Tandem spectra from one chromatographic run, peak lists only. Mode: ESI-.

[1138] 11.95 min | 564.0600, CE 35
528.185 | 100.0
416.993 | 32.4
506.251 | 25.3
527.322 | 21.1
518.067 | 14.7
526.089 | 14.3
525.200 | 12.5
446.229 | 9.6
343.942 | 8.9
402.112 | 8.8
546.085 | 8.4
445.377 | 8.3
344.882 | 8.1
505.186 | 7.8
491.055 | 6.9
516.980 | 6.2
487.227 | 6.0
342.003 | 5.7
425.915 | 5.6
504.432 | 5.0
388.948 | 4.5
360.126 | 4.4

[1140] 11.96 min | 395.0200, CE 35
337.062 | 100.0
377.360 | 72.0
359.104 | 43.7
269.001 | 21.0
203.137 | 18.1
204.001 | 12.1
146.108 | 10.3
378.390 | 9.7
128.044 | 4.0
218.930 | 3.9
147.123 | 3.5
233.091 | 3.2
376.451 | 3.0
184.925 | 3.0
276.796 | 2.6
367.153 | 2.4
278.126 | 2.4
225.870 | 2.4
227.046 | 2.3
335.389 | 2.2

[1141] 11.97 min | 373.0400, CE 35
356.233 | 100.0
355.253 | 81.1
315.230 | 48.3
337.080 | 34.4
331.393 | 31.9
244.163 | 18.0
203.132 | 14.8
354.169 | 11.8
329.285 | 10.8
313.127 | 9.7
225.199 | 9.5
226.026 | 9.5
305.177 | 9.0
182.056 | 6.9
334.772 | 6.8
210.141 | 6.7
145.063 | 6.2
127.988 | 5.7
227.098 | 5.5
257.100 | 4.1
282.926 | 3.7
297.158 | 3.6

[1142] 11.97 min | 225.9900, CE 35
167.944 | 100.0

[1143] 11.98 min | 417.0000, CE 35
359.090 | 100.0

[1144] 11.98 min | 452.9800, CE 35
415.138 | 100.0
416.224 | 84.3
417.156 | 62.2
395.139 | 33.1
305.144 | 17.3
267.175 | 17.0
326.699 | 10.3
261.125 | 10.2
394.260 | 6.3
336.914 | 6.2
384.668 | 5.3
245.160 | 5.1
434.318 | 4.9
212.879 | 4.0
380.963 | 4.0
359.220 | 3.4
283.844 | 3.3
261.980 | 3.3
270.735 | 3.0
392.218 | 2.9
378.318 | 2.8

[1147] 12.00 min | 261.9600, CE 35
225.944 | 100.0
202.058 | 17.0
242.894 | 12.1
244.162 | 10.9
203.162 | 10.1
204.138 | 9.5
217.884 | 6.5
231.157 | 6.5
201.200 | 6.3
175.876 | 2.9
199.143 | 2.4
181.998 | 2.3
232.235 | 2.2

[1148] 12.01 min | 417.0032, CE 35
359.101 | 100.0
398.138 | 2.4

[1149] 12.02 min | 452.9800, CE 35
415.139 | 100.0
417.131 | 77.6
416.219 | 51.1
395.272 | 29.6
267.135 | 19.3
326.770 | 18.0
384.963 | 14.1
336.786 | 13.5
305.225 | 9.6
406.653 | 6.1
316.369 | 5.3
407.276 | 5.1
268.823 | 5.0
261.102 | 4.8
212.878 | 4.2
270.767 | 3.9
434.215 | 3.7
245.071 | 3.7
393.381 | 2.9
226.001 | 2.9
278.935 | 2.7
379.238 | 2.6

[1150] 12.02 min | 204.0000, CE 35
146.046 | 100.0
167.989 | 49.0
185.930 | 43.8
128.065 | 2.4

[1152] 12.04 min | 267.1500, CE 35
205.194 | 100.0
223.115 | 48.6
154.018 | 35.0
208.819 | 29.0
129.968 | 25.5
249.200 | 14.9
110.014 | 5.8
150.921 | 5.0
178.075 | 4.3
92.889 | 3.8
121.953 | 2.3
169.046 | 2.2

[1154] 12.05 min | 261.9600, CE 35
226.013 | 100.0
243.024 | 7.0
244.154 | 7.0
204.119 | 6.4
201.944 | 3.5
203.147 | 3.0
201.056 | 2.3
146.108 | 2.2

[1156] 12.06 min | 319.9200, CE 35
284.025 | 100.0
259.249 | 76.2
301.100 | 64.8
244.132 | 27.9
302.047 | 17.2
260.095 | 8.7
204.047 | 6.8
242.002 | 5.0
255.116 | 4.7
281.737 | 4.5
261.270 | 3.9
245.254 | 3.0
252.009 | 2.7
273.050 | 2.6
154.074 | 2.5
152.085 | 2.4
276.107 | 2.2
261.975 | 2.2
257.184 | 2.1
182.034 | 2.0

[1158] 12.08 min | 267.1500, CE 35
205.080 | 100.0
223.138 | 48.9
154.105 | 40.0
208.815 | 33.3
130.015 | 24.4
249.186 | 16.5
150.940 | 5.9
110.060 | 5.6
92.875 | 4.9
178.048 | 4.3
169.014 | 2.3
122.057 | 2.3

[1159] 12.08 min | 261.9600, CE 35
226.002 | 100.0
202.130 | 13.6
203.077 | 8.2
204.138 | 7.0
219.115 | 4.5
244.039 | 2.7
218.050 | 2.5

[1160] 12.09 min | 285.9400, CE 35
227.912 | 100.0
226.089 | 94.1
244.238 | 78.3
267.103 | 25.2
225.027 | 21.0
269.241 | 19.7
154.915 | 12.8
241.136 | 12.1
250.069 | 11.3
92.865 | 8.3
248.053 | 7.7
217.041 | 3.7
170.908 | 3.6
212.061 | 2.7
242.052 | 2.6
218.094 | 2.5
172.931 | 2.4

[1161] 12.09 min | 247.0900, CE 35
229.162 | 100.0
184.980 | 47.3
128.032 | 34.2
203.080 | 19.0
118.066 | 15.6
209.074 | 3.7
159.151 | 3.0
187.145 | 2.7
189.112 | 2.5
211.184 | 2.1

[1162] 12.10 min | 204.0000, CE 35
146.050 | 100.0
167.959 | 53.9
185.926 | 45.3
128.050 | 2.9

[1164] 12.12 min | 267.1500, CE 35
205.096 | 100.0
208.867 | 52.9
223.148 | 49.1
153.989 | 38.7
130.032 | 29.6
249.058 | 17.3
150.855 | 10.1
109.980 | 7.1
92.867 | 6.4
178.103 | 5.2
121.926 | 3.5

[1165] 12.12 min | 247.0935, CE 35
229.061 | 100.0
184.991 | 49.3
127.999 | 32.5
203.134 | 20.8
117.928 | 11.7
189.116 | 3.7
159.083 | 3.2
187.144 | 2.8
211.032 | 2.2

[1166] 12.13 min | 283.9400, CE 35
225.979 | 100.0
152.868 | 30.6
225.274 | 23.2
248.059 | 17.8
265.133 | 15.4
266.168 | 6.2
246.012 | 2.5
154.061 | 2.4
168.026 | 2.4

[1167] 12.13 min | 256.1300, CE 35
212.157 | 100.0
238.208 | 2.4
196.085 | 2.1

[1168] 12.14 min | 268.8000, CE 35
210.818 | 100.0
225.126 | 49.8
208.904 | 25.6
152.867 | 13.7
150.853 | 12.1
207.148 | 9.4
206.184 | 7.5
224.221 | 5.6
130.168 | 2.4
250.182 | 2.1
155.063 | 2.0

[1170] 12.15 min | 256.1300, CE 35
212.131 | 100.0
118.880 | 2.2
196.017 | 2.2
145.063 | 2.0

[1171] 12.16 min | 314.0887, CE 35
256.170 | 100.0
278.118 | 38.7

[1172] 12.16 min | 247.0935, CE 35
229.046 | 100.0
184.991 | 47.5
127.964 | 38.0
203.103 | 18.6
117.942 | 14.5
187.201 | 4.5
159.007 | 3.1
189.036 | 2.8
209.027 | 2.6

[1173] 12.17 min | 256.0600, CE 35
212.110 | 100.0
219.845 | 2.1

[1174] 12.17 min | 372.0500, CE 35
336.177 | 100.0
314.095 | 55.3
256.163 | 11.5
254.063 | 2.5

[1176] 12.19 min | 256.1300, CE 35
212.121 | 100.0
145.092 | 2.3

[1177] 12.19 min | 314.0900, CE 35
256.190 | 100.0
278.181 | 38.1

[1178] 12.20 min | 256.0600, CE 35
212.113 | 100.0

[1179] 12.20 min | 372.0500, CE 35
336.177 | 100.0
314.186 | 57.7
256.180 | 7.6
253.924 | 3.1
354.232 | 2.7
217.205 | 2.1

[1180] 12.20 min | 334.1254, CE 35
290.113 | 100.0
128.036 | 34.1
205.041 | 30.0
161.013 | 13.9
276.191 | 8.5
272.119 | 6.2
211.122 | 5.5
316.027 | 5.4
103.902 | 4.5
146.054 | 3.5
296.049 | 3.0
131.078 | 2.6

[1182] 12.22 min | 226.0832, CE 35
208.099 | 100.0
145.988 | 61.7
153.994 | 42.5
182.105 | 32.5
165.068 | 20.4
163.841 | 15.0
127.998 | 10.5
88.939 | 10.1
110.027 | 10.0
168.038 | 7.7
136.973 | 5.3

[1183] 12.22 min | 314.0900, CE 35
256.128 | 100.0
278.134 | 41.8

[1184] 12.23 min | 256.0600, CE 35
212.122 | 100.0
219.955 | 2.3

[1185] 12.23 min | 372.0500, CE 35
336.114 | 100.0
314.095 | 51.8
256.241 | 10.0
217.079 | 2.1

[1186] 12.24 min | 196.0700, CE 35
154.055 | 100.0
133.997 | 34.3
178.030 | 14.2
109.961 | 8.9
152.021 | 4.6

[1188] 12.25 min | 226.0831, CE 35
208.110 | 100.0
146.029 | 59.3
154.026 | 40.1
182.046 | 35.4
165.046 | 20.3
163.830 | 13.3
110.001 | 10.9
88.974 | 8.3
127.982 | 8.2
137.061 | 5.2

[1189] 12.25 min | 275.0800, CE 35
217.081 | 100.0
257.063 | 10.9
127.962 | 4.9
146.109 | 3.6
239.149 | 2.3

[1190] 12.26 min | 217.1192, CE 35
173.044 | 100.0
145.028 | 45.3
129.007 | 17.6
199.018 | 13.2
154.976 | 7.2
101.073 | 2.6

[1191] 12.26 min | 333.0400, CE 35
275.051 | 100.0
217.155 | 9.6
272.250 | 8.5
273.118 | 3.3

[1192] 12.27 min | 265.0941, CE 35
203.078 | 100.0
221.168 | 56.6
247.174 | 28.3
127.954 | 28.0
127.022 | 8.8
154.097 | 5.4
132.023 | 3.6

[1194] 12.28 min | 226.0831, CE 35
208.048 | 100.0
146.018 | 62.2
154.080 | 36.7
182.111 | 35.9
165.051 | 22.5
163.904 | 13.1
109.980 | 11.0
128.026 | 8.6
88.953 | 7.7
137.064 | 4.6

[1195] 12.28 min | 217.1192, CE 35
173.044 | 100.0
145.090 | 44.1
129.108 | 19.9
199.094 | 8.7
155.026 | 7.0
101.001 | 3.3

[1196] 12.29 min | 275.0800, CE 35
217.101 | 100.0
257.109 | 9.4
146.072 | 2.5
128.012 | 2.4

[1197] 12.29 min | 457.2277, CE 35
217.083 | 100.0
439.275 | 4.0
173.078 | 2.8

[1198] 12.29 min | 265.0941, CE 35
203.065 | 100.0
221.167 | 54.2
247.081 | 27.0
127.976 | 26.7
127.065 | 8.3
154.085 | 5.8
131.974 | 4.7

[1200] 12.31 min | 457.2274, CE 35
217.107 | 100.0
145.089 | 2.3
439.326 | 2.1

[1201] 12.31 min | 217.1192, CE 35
173.060 | 100.0
145.124 | 42.9
129.096 | 17.9
199.146 | 8.4
155.046 | 8.3
101.049 | 2.8
171.188 | 2.3

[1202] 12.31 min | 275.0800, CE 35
217.102 | 100.0
257.061 | 7.0
145.969 | 2.3
127.973 | 2.1

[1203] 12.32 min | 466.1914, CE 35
226.054 | 100.0
208.090 | 3.0
146.036 | 2.2

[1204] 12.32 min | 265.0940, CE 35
203.083 | 100.0
221.069 | 59.3
247.115 | 28.3
127.970 | 27.3
127.004 | 7.0
154.013 | 5.8
131.999 | 3.1
93.000 | 2.2

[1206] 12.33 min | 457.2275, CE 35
217.093 | 100.0
439.287 | 5.2
173.032 | 3.3
145.106 | 2.2

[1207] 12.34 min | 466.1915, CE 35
226.049 | 100.0
208.157 | 2.5

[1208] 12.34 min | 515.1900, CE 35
275.099 | 100.0
457.261 | 42.6
217.162 | 31.6
265.089 | 13.5
226.032 | 3.8
266.229 | 2.1

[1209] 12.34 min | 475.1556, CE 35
226.048 | 100.0
256.238 | 3.9
217.115 | 2.4
146.092 | 2.0
208.175 | 2.0

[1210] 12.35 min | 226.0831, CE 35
209.027 | 100.0
147.011 | 57.0
155.007 | 26.3
183.105 | 24.1
166.099 | 19.0
164.879 | 16.7
154.040 | 14.4
145.980 | 11.7
208.029 | 8.7
110.967 | 6.9
182.191 | 6.7
88.970 | 6.2
110.111 | 5.8
127.933 | 3.7
138.109 | 3.5
129.061 | 3.3
163.810 | 2.3
90.026 | 2.3
137.043 | 2.1

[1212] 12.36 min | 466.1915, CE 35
226.037 | 100.0
208.077 | 3.0
146.055 | 2.7

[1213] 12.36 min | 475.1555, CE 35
226.058 | 100.0
248.117 | 2.6
208.026 | 2.6
457.156 | 2.4
145.994 | 2.2
217.162 | 2.1

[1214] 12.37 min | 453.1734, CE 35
335.105 | 100.0
337.113 | 36.2
417.118 | 31.2
393.023 | 29.3
395.192 | 26.5
415.040 | 24.0
333.084 | 23.2
275.168 | 16.0
406.954 | 14.1
277.187 | 13.5
217.081 | 9.4
212.889 | 6.0
226.150 | 5.7
378.994 | 5.2
435.263 | 4.7
434.053 | 3.5
410.862 | 3.3
327.082 | 2.7
377.329 | 2.4
283.734 | 2.2

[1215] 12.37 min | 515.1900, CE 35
275.074 | 100.0
457.373 | 40.9
217.215 | 32.7
265.215 | 16.9
226.200 | 4.6
266.193 | 3.3

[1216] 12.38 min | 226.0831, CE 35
209.010 | 100.0
147.010 | 52.3
154.987 | 28.5
183.120 | 28.5
166.101 | 19.0
164.963 | 16.7
154.042 | 16.4
208.107 | 10.7
145.988 | 9.9
182.040 | 8.8
110.979 | 7.0
88.873 | 6.6
109.939 | 6.2
128.026 | 4.9
129.042 | 4.4
164.025 | 4.2
138.070 | 4.0
90.011 | 3.3

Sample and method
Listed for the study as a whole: food metagenome, blank sample
Acquired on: LTQ-FT (Thermo Fisher Scientific)
Sample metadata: organism: food metagenome; food: Cheese (Parmesan)
Data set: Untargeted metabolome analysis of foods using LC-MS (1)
